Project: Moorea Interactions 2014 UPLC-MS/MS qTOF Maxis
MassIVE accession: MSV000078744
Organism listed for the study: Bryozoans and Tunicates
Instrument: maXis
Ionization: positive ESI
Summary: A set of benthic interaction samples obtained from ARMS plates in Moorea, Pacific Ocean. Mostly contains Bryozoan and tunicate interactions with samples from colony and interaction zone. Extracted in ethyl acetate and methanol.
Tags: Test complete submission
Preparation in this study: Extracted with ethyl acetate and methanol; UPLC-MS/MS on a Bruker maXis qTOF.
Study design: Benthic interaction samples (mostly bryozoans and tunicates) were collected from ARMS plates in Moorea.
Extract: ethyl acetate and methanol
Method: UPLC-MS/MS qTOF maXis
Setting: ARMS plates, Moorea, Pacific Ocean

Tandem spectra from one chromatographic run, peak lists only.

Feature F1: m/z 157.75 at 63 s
Tall | 152.71 143.76 142.76 134.73 133.77 127.27 116.75 115.78 107.01 97.81
Medium | 135.76 134.01 125.77 124.78 111.78 107.81 106.80

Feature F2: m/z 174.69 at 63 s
Tall | 174.69 156.71 140.74 138.73 133.76 125.77
Medium | 170.68 163.70 155.73 151.60 142.97 141.72 139.76 134.73 134.33 131.50 102.08 80.85 73.01 57.90

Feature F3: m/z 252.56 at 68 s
Tall | 234.57 216.59 198.61
Medium | 252.56 252.56 252.54 238.21 236.57 235.56 232.59 218.57 215.96 199.81 194.60 186.13 184.68 172.70 154.87 142.86 138.74 116.42 97.84 68.03
Short | 217.75 152.89

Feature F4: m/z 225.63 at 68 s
Tall | 211.62 192.69 184.68 174.71 148.77 138.74 112.81
Medium | 192.59 190.66 158.72 154.70 139.12 138.24 136.72 131.48 123.89 110.80 94.07 51.48

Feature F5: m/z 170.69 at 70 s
Tall | 163.70 154.71 152.71 149.78 142.76 138.72 134.73 131.80 124.78 116.75 116.28 115.78 97.80 88.82
Medium | 133.77 127.84 122.88 102.91 84.85 83.97
Short | 136.12

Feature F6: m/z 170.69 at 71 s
Tall | 152.71 141.84 134.73 134.26 133.77 129.04 117.75 116.74 115.78 109.83 106.79 97.80 92.46 88.81
Medium | 170.69 142.75 140.82 124.77 124.14 102.80

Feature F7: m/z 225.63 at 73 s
Tall | 200.69 187.15 184.66 174.70 156.72 148.80 146.73 140.76 138.74 134.74 122.77 120.76 116.75 90.13
Medium | 166.69 150.68 114.78 87.94

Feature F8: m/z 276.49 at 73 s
Tall | 252.53 236.60 235.58 234.57 216.60 212.57 209.56 201.12 198.62 194.64 192.72 162.68 152.71 149.67 134.73 115.88 103.67 59.47
Medium | 274.83 135.04 80.91

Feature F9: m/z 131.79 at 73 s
Tall | 120.73 116.75 97.80 88.81

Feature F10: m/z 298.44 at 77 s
Tall | 298.42 296.78 269.49 254.48 253.50 252.51 250.52 248.55 246.63 244.50 244.03 241.03 237.78 236.53 233.76 231.55 230.56 210.66 209.60 202.72 193.64 162.89 77.99
Medium | 226.76 125.08

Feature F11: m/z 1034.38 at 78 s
Tall | 942.53 942.48 885.19 874.11 857.47 751.94 274.49 114.85 83.42
Medium | 950.53 944.91 943.47
Short | 680.08

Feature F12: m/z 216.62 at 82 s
Tall | 194.15 174.69 156.72 156.68 152.71 134.84 133.77
Medium | 197.88 178.69 168.70 168.66 158.67 124.33 112.81 99.91 65.08
Short | 158.76

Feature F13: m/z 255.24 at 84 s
Tall | 252.54 234.57 198.61
Medium | 249.04 242.05 239.55 239.03 236.98 236.57 234.35 221.58 220.56 218.57 216.59 216.08 215.82 200.62 184.68 182.34 174.84 148.80 137.84 130.51 128.94 126.84 123.86 109.90 88.04

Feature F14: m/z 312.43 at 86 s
Tall | 312.43 296.44 295.45 294.45 278.45 258.48 251.51 246.48 245.48 211.60 210.54 205.58 172.67 154.70 148.71
Medium | 309.66 260.47 211.97 155.86 148.82 126.83 104.87
Short | 50.03

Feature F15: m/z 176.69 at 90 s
Tall | 174.69 156.71 138.73
Medium | 163.70 158.71 157.87 157.71 153.72 152.71 140.73 139.72 138.75 137.74 133.76 131.13 128.39 125.10 116.74 106.79
Short | 137.99

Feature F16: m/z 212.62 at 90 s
Tall | 184.65 161.70 154.75 142.75 134.27 133.77 124.77 106.80 106.00
Medium | 177.70 162.72 134.72 122.77 116.74 107.79 106.15 97.80 88.81
Short | 107.12 45.01

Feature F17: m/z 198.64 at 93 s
Tall | 174.70 156.71
Medium | 177.70 176.70 175.69 158.72 158.68 157.71 152.71 140.73 139.73 138.73 135.73 134.73 107.79 105.78 70.08
Short | 141.04 139.96

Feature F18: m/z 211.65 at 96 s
Tall | 164.70 156.72 142.76 140.73 133.76 106.79 104.88 98.30 97.81 88.81 74.64
Medium | 174.71 170.68 168.66 158.71 143.25 124.77 108.89
Short | 164.90 122.88

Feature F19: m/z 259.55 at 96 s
Tall | 255.54 244.54 234.57 216.58 215.77 207.55 203.63 203.08 200.67 187.66 182.69 180.62 175.60 174.19 172.71 152.71 134.73 133.76 115.78 102.92 79.05
Medium | 213.86 169.01

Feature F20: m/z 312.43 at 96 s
Tall | 295.45 294.45 282.46 276.46 261.49 227.57
Medium | 312.70 299.41 296.44 296.25 290.42 283.45 260.48 258.48 242.56 242.54 230.56 172.71 168.83 150.95 138.86 134.83 82.03 51.02
Short | 112.01

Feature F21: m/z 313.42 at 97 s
Tall | 294.45 276.46 254.98
Medium | 297.46 296.44 295.47 278.46 274.50 263.49 258.48 257.61 242.54 242.52 233.52 231.55 222.58 158.64 146.17 109.93 105.92
Short | 296.76 290.92

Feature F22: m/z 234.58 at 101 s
Tall | 234.58 223.58 203.60 200.61 198.61 165.65 160.66 156.74 142.76 122.09 117.78 115.81 115.78 92.42
Medium | 206.61 182.61 181.64 170.79 122.92 47.99

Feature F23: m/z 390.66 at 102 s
Tall | 329.38 321.86 318.37 301.33 295.44 295.02 204.59 203.60 184.62 176.71 148.78 112.81 81.36 53.25
Medium | 354.32 350.33 336.34 335.39 332.62 314.71 310.66 291.44 256.48 251.51 244.68 205.80 196.58 117.79

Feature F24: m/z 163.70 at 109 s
Tall | 156.71 142.75 137.23 134.76 133.76 115.78 106.79 97.80 89.32
Medium | 160.66 146.83 143.76 134.73 124.77 116.80 115.56 89.10 71.85

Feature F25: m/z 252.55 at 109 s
Tall | 235.57 234.58 198.59
Medium | 239.55 237.57 236.57 234.05 230.56 220.90 216.59 203.92 201.84 200.63 199.60 198.61 193.63 176.65 174.70 173.66 170.66 118.90 117.09 95.86 69.97 53.96
Short | 204.08 198.79 142.85

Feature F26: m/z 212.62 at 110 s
Tall | 142.75 142.28 138.74 137.22 133.76 111.78 106.79
Medium | 198.59 173.19 172.69 168.06 158.82 152.70 143.75 134.26 125.27 117.87 115.79 104.91 98.81 97.80 80.10

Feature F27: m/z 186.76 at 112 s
Tall | 156.72 152.71 142.76 134.27 133.76 124.77 116.78 97.80 88.81
Medium | 176.70 173.89 168.80 138.68 134.73 129.73 97.42 79.44 70.92 62.73
Short | 134.11

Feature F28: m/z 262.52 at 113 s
Tall | 236.51 234.58 203.61 198.61 189.59 182.70 173.19 47.80
Medium | 262.22 250.56 244.54 240.73 239.28 239.02 216.86 216.58 212.68 189.63 164.71 137.20 124.77 106.79 91.96
Short | 244.00

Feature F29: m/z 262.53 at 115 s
Tall | 234.58 216.59
Medium | 253.17 250.04 246.55 242.56 236.57 235.57 235.53 226.56 214.59 210.62 200.61 196.12 143.77 134.72 132.11 102.81 96.55 45.63

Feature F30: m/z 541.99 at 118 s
Tall | 446.16 428.16 427.17 418.23 394.85 394.19 362.29 338.93 338.35 335.56 312.63 302.00
Medium | 480.54 464.66 464.11 463.46 447.11 441.11 438.26 432.18 413.71 411.18 410.18 404.20 368.30 332.33 314.34 312.38
